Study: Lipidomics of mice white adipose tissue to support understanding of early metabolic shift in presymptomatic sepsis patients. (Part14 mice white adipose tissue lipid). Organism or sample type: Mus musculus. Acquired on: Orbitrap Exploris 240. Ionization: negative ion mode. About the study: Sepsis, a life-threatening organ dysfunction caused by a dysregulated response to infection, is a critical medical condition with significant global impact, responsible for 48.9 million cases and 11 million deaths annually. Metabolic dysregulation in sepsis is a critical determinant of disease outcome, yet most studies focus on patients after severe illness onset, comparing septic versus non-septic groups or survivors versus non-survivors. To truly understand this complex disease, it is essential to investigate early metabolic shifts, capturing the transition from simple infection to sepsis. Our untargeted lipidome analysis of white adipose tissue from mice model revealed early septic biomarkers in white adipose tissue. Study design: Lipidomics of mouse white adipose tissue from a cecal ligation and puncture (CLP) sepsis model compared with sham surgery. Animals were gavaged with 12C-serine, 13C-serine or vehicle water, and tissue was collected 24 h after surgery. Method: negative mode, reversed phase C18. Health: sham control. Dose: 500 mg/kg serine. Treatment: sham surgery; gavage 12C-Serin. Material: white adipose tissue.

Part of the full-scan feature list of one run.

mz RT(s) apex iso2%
1012.112 377 1.1e5 -
365.884 378 1.6e5 -
1002.082 378 9.7e4 -
207.976 379 9.5e4 -
780.042 380 2.9e5 40
769.149 380 2.6e5 -
778.044 380 2.5e5 -
788.074 380 1.9e5 71
792.068 380 1.2e5 -
521.083 381 7.5e5 29
806.041 381 4.2e5 -
833.041 381 4.1e5 -
831.094 381 3.5e5 -
771.147 381 2.9e5 63
835.115 381 1.8e5 -
886.052 381 1.5e5 -
826.100 381 1.1e5 -
769.188 381 9.1e4 -
855.053 381 8.7e4 -
611.133 382 5.0e5 39
816.071 382 4.1e5 -
846.011 382 3.0e5 73
833.118 382 1.9e5 -
1369.346 382 1.5e5 -
887.053 382 1.4e5 -
313.968 382 1.2e5 -
754.178 382 1.0e5 -
878.077 382 1.0e5 -
720.108 382 9.6e4 -
226.966 382 9.4e4 -
766.096 382 8.9e4 -
896.083 382 8.8e4 -
755.174 382 3.7e5 52
834.116 382 2.0e5 -
868.048 382 1.9e5 74
844.148 382 1.6e5 -
639.127 382 1.4e5 -
871.046 382 1.4e5 -
813.193 382 1.3e5 -
843.150 382 1.1e5 -
